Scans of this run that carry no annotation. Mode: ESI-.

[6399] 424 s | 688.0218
225.046 [10];
305.012 [10];
473.073 [10];
577.218 [10];
577.255 [10];
688.018 [100]

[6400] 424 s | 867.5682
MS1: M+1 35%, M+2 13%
688.320 [2];
823.535 [5];
823.567 [5];
852.455 [2];
867.569 [100]

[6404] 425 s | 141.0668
59.014 [100]

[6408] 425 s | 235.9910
42.002 [75];
59.011 [25];
61.990 [50];
71.015 [25];
78.957 [25];
93.045 [50];
110.069 [50];
119.980 [100];
135.999 [25];
137.034 [50];
137.991 [50];
150.021 [25];
152.034 [25];
154.067 [50]

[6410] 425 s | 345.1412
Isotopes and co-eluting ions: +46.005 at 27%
74.024 [25];
78.959 [50];
82.029 [25];
96.961 [25];
112.034 [25];
123.058 [25];
124.039 [75];
127.047 [25];
128.031 [50];
131.043 [25];
132.029 [25];
141.066 [75];
145.060 [25];
147.036 [25];
150.006 [25];
167.047 [100];
181.057 [25];
185.055 [25];
198.089 [50];
199.075 [50];
225.050 [50];
247.023 [75]

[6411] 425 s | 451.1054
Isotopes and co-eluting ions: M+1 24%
100.000 [11];
128.033 [53];
141.065 [11];
145.056 [11];
167.047 [11];
185.059 [100];
186.056 [11];
199.067 [11];
203.058 [21];
225.048 [76];
226.050 [11];
247.034 [11];
283.129 [11]

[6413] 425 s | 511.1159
74.023 [8];
105.993 [8];
128.033 [34];
128.041 [8];
143.049 [17];
151.054 [8];
153.065 [8];
160.002 [8];
169.060 [8];
175.016 [25];
179.049 [25];
185.055 [25];
197.056 [17];
201.037 [8];
207.034 [8];
225.044 [25];
252.068 [8];
254.075 [17];
269.068 [17];
272.086 [42];
304.060 [100];
306.075 [25]

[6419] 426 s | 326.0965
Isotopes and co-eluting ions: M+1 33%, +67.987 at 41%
42.002 [33];
78.958 [33];
115.001 [67];
128.031 [33];
150.021 [100];
164.067 [33];
167.045 [67];
167.078 [33];
179.043 [33];
181.053 [33];
202.064 [33];
207.042 [67];
211.114 [33];
220.071 [67];
221.050 [33];
238.088 [67];
264.071 [67];
282.073 [33]

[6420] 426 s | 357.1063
42.001 [33];
59.015 [100];
74.019 [33];
75.009 [67];
96.011 [67];
119.032 [33];
128.033 [67];
154.067 [33];
171.077 [33];
187.077 [33];
199.107 [33];
211.069 [33];
211.110 [67];
221.061 [33];
224.100 [33];
242.113 [67];
301.105 [33];
301.132 [33];
320.859 [33]

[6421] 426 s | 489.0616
128.033 [12];
150.019 [24];
207.040 [12];
225.052 [100];
241.015 [12];
242.120 [12];
300.160 [24];
300.167 [12];
357.082 [12];
398.173 [12];
445.202 [12];
445.249 [12];
459.188 [12]

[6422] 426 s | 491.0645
78.958 [42];
128.036 [8];
152.994 [8];
171.000 [8];
207.042 [8];
211.040 [8];
225.052 [42];
227.048 [8];
243.033 [100];
243.090 [8];
269.075 [8];
308.983 [8];
326.992 [17];
445.261 [8];
447.182 [8];
473.091 [8];
473.122 [8]

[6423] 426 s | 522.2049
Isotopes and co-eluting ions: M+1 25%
104.035 [4];
131.054 [5];
161.056 [4];
196.069 [6];
205.079 [6];
211.042 [9];
228.066 [6];
241.041 [12];
243.030 [4];
245.083 [4];
253.093 [4];
258.073 [18];
302.096 [6];
328.126 [12];
358.135 [67];
388.143 [5];
402.156 [35];
421.153 [5];
478.181 [43];
492.177 [5];
492.199 [6];
522.208 [100]

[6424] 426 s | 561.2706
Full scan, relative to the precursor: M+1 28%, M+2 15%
104.028 [7];
131.044 [7];
184.072 [20];
196.069 [7];
202.078 [7];
205.086 [13];
211.028 [13];
228.055 [7];
241.048 [7];
241.091 [7];
302.101 [13];
328.136 [13];
358.135 [27];
402.159 [27];
444.182 [13];
478.160 [13];
478.181 [34];
517.246 [13];
522.205 [51];
543.245 [34];
543.278 [20];
561.267 [100]

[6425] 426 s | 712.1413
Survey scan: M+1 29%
258.084 [20];
328.118 [20];
346.041 [20];
358.121 [20];
358.143 [20];
402.159 [20];
408.004 [40];
408.035 [20];
445.054 [60];
446.038 [20];
448.166 [20];
478.163 [20];
478.188 [20];
486.222 [20];
522.217 [20];
540.047 [20];
543.268 [40];
561.217 [20];
561.241 [20];
561.267 [40];
592.995 [20];
680.109 [100]

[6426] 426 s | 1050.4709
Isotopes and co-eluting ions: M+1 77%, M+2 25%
522.192 [50];
680.105 [25];
712.104 [50];
712.138 [100];
712.164 [75];
712.341 [25];
712.382 [50];
712.404 [50];
990.023 [25];
1047.128 [25]

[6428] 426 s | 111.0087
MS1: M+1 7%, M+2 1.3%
78.962 [100]

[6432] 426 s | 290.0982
71.015 [33];
115.001 [33];
130.060 [100];
131.047 [33];
265.134 [33]

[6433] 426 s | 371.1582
59.012 [33];
88.040 [67];
128.034 [100];
146.045 [33];
171.063 [33];
171.077 [33];
198.131 [33];
199.101 [33];
242.122 [33];
371.153 [33]

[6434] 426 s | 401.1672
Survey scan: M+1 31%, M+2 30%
73.041 [33];
74.023 [33];
113.035 [33];
115.008 [67];
128.039 [67];
132.032 [67];
154.061 [67];
170.090 [33];
181.064 [67];
225.052 [100];
228.098 [67];
241.133 [67];
357.144 [33]

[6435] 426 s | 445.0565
78.958 [20];
96.007 [20];
128.039 [40];
145.100 [20];
154.101 [20];
171.079 [20];
185.049 [40];
212.103 [40];
224.060 [20];
225.046 [100];
230.112 [20];
241.013 [40];
265.001 [20];
269.079 [20];
272.121 [20];
316.157 [20];
383.245 [20];
402.038 [40];
402.060 [60];
415.199 [20];
427.074 [40]

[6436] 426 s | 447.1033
78.958 [25];
96.968 [8];
185.053 [17];
225.048 [17];
241.030 [8];
242.262 [8];
243.024 [100];
307.118 [8];
402.040 [17];
429.187 [8]

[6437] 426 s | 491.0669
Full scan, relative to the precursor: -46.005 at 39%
59.016 [9];
78.959 [100];
110.069 [9];
225.050 [28];
243.030 [96];
243.096 [19];
308.985 [9];
326.997 [19]

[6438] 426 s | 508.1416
120.052 [13];
128.030 [13];
171.006 [100];
243.026 [83];
243.037 [51];
243.087 [13];
243.100 [25];
244.039 [13];
251.114 [25];
340.076 [13];
344.965 [38];
344.978 [13];
346.052 [13];
418.134 [25];
490.240 [13]

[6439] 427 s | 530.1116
153.067 [20];
171.000 [40];
185.053 [20];
192.037 [80];
243.028 [40];
291.076 [20];
306.119 [20];
326.088 [20];
366.947 [20];
410.067 [60];
486.235 [20];
486.263 [100];
500.246 [20]

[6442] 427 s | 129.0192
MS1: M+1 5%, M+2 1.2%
85.030 [100]

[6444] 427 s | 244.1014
58.061 [4];
68.050 [4];
78.960 [100];
79.958 [4];
85.034 [18];
96.976 [4];
103.063 [7];
111.006 [4];
111.015 [4];
113.061 [4];
114.054 [7];
114.077 [7];
115.056 [4];
129.043 [4];
139.084 [4];
156.119 [7];
182.102 [7];
200.113 [7]

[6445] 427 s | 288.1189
78.961 [100];
88.036 [25];
102.057 [25];
113.067 [25];
128.033 [50];
128.039 [25];
133.007 [25];
153.105 [25];
159.068 [25]

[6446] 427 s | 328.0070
61.990 [20];
64.953 [20];
74.006 [60];
78.956 [100];
86.021 [20];
100.002 [20];
118.953 [20];
128.034 [20];
143.042 [40];
154.066 [80];
181.064 [20];
199.105 [60];
207.038 [40];
243.019 [20];
243.092 [20]

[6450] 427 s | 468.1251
78.960 [40];
115.050 [20];
128.037 [80];
134.042 [20];
163.057 [20];
181.057 [20];
184.072 [20];
185.060 [100];
203.064 [20];
207.030 [20];
221.086 [20];
225.052 [100];
227.118 [40];
243.021 [60];
243.043 [20];
249.087 [40];
339.084 [100];
376.137 [40];
436.155 [80];
450.101 [40];
450.128 [40];
468.119 [40]

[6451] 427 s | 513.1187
78.963 [67];
128.036 [33];
207.036 [67];
225.008 [33];
225.043 [67];
228.098 [33];
243.015 [33];
243.032 [67];
249.085 [33];
265.001 [33];
265.015 [33];
269.012 [33];
269.068 [67];
272.072 [33];
302.113 [33];
304.048 [33];
306.053 [33];
330.962 [33];
339.089 [33];
348.977 [33];
384.112 [33];
513.119 [100]

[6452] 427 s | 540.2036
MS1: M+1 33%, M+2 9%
78.953 [7];
157.056 [7];
225.010 [7];
243.024 [21];
307.071 [7];
319.112 [7];
328.037 [7];
346.046 [7];
513.096 [7];
540.203 [100]

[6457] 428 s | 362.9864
78.961 [100];
96.958 [100];
128.037 [100];
224.111 [50];
242.113 [50];
243.026 [100];
243.081 [50]

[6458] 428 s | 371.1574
59.010 [33];
88.042 [33];
114.053 [33];
128.031 [67];
146.041 [67];
171.075 [67];
173.094 [33];
223.031 [33];
242.107 [100];
266.151 [33]

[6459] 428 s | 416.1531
113.033 [50];
128.036 [50];
188.060 [50];
201.093 [50];
225.039 [50];
244.111 [100];
258.118 [50];
280.101 [50];
302.103 [50];
341.113 [50];
416.147 [100]

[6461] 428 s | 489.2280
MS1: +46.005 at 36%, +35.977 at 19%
96.011 [80];
103.050 [20];
114.018 [20];
128.031 [20];
131.044 [20];
153.062 [20];
179.043 [80];
181.051 [20];
200.068 [20];
210.086 [20];
225.046 [100];
239.108 [20];
245.043 [20];
253.090 [20];
253.104 [20];
281.078 [20];
283.091 [20];
283.105 [20];
299.090 [100];
300.165 [60];
415.193 [40];
445.196 [40]

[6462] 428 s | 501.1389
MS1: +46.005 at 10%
78.958 [20];
114.060 [20];
141.063 [20];
154.058 [20];
155.043 [20];
170.998 [20];
173.053 [20];
185.055 [40];
197.054 [20];
219.043 [60];
225.054 [40];
249.058 [40];
300.174 [20];
347.140 [20];
467.123 [40];
467.168 [60];
483.212 [20];
489.142 [20];
501.132 [100]

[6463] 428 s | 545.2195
96.008 [100];
175.014 [25];
179.052 [25];
185.057 [50];
197.060 [25];
209.095 [25];
299.082 [50];
346.064 [25];
381.969 [25];
501.139 [25];
501.198 [25];
501.318 [25];
527.209 [25];
545.225 [100]

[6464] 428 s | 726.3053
181.032 [33];
243.024 [33];
461.165 [33];
461.201 [67];
505.205 [67];
625.247 [33];
682.261 [100]

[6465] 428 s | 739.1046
225.046 [33];
243.013 [33];
307.121 [33];
473.082 [33];
473.100 [33];
505.198 [33];
575.012 [33];
575.052 [100];
682.276 [33];
726.265 [33];
726.291 [67];
726.314 [67];
739.105 [100]

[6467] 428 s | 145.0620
56.994 [100];
60.992 [100]

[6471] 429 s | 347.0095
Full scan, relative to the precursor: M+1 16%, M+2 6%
78.959 [100];
96.966 [26];
134.045 [13];
143.039 [13];
145.058 [13];
154.060 [13];
155.019 [13];
156.938 [13];
199.016 [26];
247.031 [13];
265.011 [26];
328.987 [39]

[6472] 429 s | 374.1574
59.011 [33];
78.957 [33];
88.039 [33];
101.070 [33];
130.089 [67];
145.056 [33];
197.125 [67];
224.060 [33];
240.130 [33];
241.120 [100];
258.143 [33]

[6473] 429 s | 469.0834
128.034 [42];
181.059 [14];
185.055 [28];
197.052 [14];
203.064 [28];
224.060 [14];
225.052 [95];
241.107 [14];
243.026 [100];
243.039 [56];
339.072 [14]

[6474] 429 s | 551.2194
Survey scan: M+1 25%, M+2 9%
78.958 [10];
88.043 [27];
101.023 [10];
113.030 [14];
124.040 [5];
163.065 [14];
168.026 [5];
185.057 [46];
186.060 [5];
196.071 [19];
225.052 [19];
243.030 [33];
285.124 [45];
302.995 [5];
304.107 [5];
323.025 [5];
348.141 [10];
386.992 [5];
408.984 [5];
445.128 [5];
462.174 [14];
551.223 [100]

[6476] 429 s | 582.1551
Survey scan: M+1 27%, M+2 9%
161.038 [20];
161.052 [40];
179.058 [60];
221.056 [20];
281.069 [20];
281.090 [60];
285.121 [20];
341.103 [100];
341.121 [40];
343.102 [20];
343.120 [20];
383.074 [20];
383.105 [40];
383.127 [40];
425.130 [40];
440.055 [20];
443.123 [20];
443.153 [40];
447.999 [80];
450.003 [40];
450.057 [20];
582.161 [40]

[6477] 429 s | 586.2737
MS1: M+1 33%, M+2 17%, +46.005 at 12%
78.958 [6];
83.015 [6];
100.034 [6];
101.023 [6];
119.032 [17];
153.104 [12];
160.068 [6];
179.051 [6];
243.022 [12];
281.092 [6];
302.964 [6];
302.981 [6];
321.186 [12];
341.098 [6];
365.165 [6];
365.200 [12];
383.105 [6];
423.990 [6];
428.099 [6];
442.020 [6];
444.974 [6];
586.277 [100]

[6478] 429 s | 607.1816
61.990 [100];
141.018 [4];
243.024 [4];
281.088 [4];
335.706 [4];
342.028 [4];
383.113 [4];
384.126 [4];
443.144 [4];
464.006 [4];
586.162 [4];
586.267 [11];
586.305 [11];
607.184 [19]

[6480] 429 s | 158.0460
60.020 [100]

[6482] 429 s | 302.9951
78.959 [100];
84.044 [14];
100.936 [14];
128.031 [14];
139.053 [27];
141.066 [41];
241.015 [14]

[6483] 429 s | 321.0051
42.000 [2];
58.028 [2];
59.016 [24];
71.012 [4];
74.020 [2];
78.957 [100];
83.010 [2];
89.030 [5];
96.970 [4];
100.040 [7];
101.023 [5];
101.032 [2];
125.033 [2];
131.062 [2];
132.032 [2];
142.049 [4];
156.935 [5];
176.998 [4];
195.000 [4];
195.016 [4];
284.981 [12];
302.991 [5]

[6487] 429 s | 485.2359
78.957 [9];
83.024 [9];
115.053 [17];
161.054 [35];
185.057 [17];
196.073 [35];
197.048 [17];
211.034 [35];
228.064 [17];
241.050 [26];
243.030 [17];
258.078 [35];
271.098 [17];
296.164 [17];
320.975 [17];
328.116 [26];
340.125 [17];
340.175 [26];
358.135 [78];
370.179 [35];
478.145 [17];
478.188 [100]

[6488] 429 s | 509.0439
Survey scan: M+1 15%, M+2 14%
78.957 [11];
185.057 [4];
225.056 [4];
243.026 [100];
243.092 [4];
244.026 [4];
326.977 [7];
344.973 [11];
358.132 [4];
460.140 [4];
479.205 [4];
485.219 [4]

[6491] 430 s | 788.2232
243.026 [100];
243.098 [8];
244.030 [3];
447.987 [3];
682.119 [5];
704.122 [3];
788.219 [20]

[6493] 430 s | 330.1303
71.013 [20];
76.004 [20];
78.958 [40];
88.037 [20];
99.054 [20];
113.067 [20];
115.006 [40];
127.088 [20];
128.034 [20];
132.035 [20];
146.051 [40];
152.081 [20];
153.069 [40];
154.063 [20];
170.093 [100];
171.079 [40];
180.109 [20];
215.109 [20];
242.120 [20];
259.022 [40];
330.132 [20]

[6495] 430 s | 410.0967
78.958 [100];
122.983 [100];
153.001 [50];
197.076 [100];
392.125 [50]

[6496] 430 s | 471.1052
128.034 [25];
154.066 [100];
225.071 [25];
230.980 [25];
234.055 [25];
243.021 [25];
251.082 [50];
294.186 [25];
300.990 [50];
320.049 [25];
351.130 [25];
356.159 [50];
368.008 [25];
411.078 [25];
412.027 [25];
427.233 [50];
427.242 [25];
453.197 [25]

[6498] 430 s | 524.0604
78.960 [19];
131.044 [10];
161.058 [19];
171.035 [10];
196.073 [19];
197.048 [10];
211.038 [38];
223.001 [10];
228.061 [10];
241.050 [29];
243.024 [29];
258.066 [29];
271.102 [10];
275.098 [19];
300.050 [10];
311.110 [10];
328.115 [29];
340.115 [10];
358.137 [100];
388.154 [10];
448.174 [10];
478.172 [38]

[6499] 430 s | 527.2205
241.052 [33];
243.019 [33];
283.100 [33];
346.043 [33];
358.134 [100];
478.175 [67];
479.189 [33];
497.221 [67];
527.222 [33]

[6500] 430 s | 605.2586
176.930 [50];
243.019 [50];
323.019 [50];
398.198 [50];
403.001 [50];
460.158 [50];
487.232 [100];
517.239 [100];
517.261 [50];
561.257 [50];
575.261 [50]

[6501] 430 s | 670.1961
281.076 [33];
341.105 [100];
341.121 [67];
506.029 [33];
626.288 [67];
635.265 [33]

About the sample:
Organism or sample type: Homo sapiens
Instrument: ABI Sciex 6600 TripleTOF
Preparation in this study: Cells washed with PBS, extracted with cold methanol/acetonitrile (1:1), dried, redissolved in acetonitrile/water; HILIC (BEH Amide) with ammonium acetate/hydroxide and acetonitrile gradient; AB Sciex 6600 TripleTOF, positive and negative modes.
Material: Cultured cells
Strain: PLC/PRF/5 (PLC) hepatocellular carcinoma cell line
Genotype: circLARP2 knockout
Sample: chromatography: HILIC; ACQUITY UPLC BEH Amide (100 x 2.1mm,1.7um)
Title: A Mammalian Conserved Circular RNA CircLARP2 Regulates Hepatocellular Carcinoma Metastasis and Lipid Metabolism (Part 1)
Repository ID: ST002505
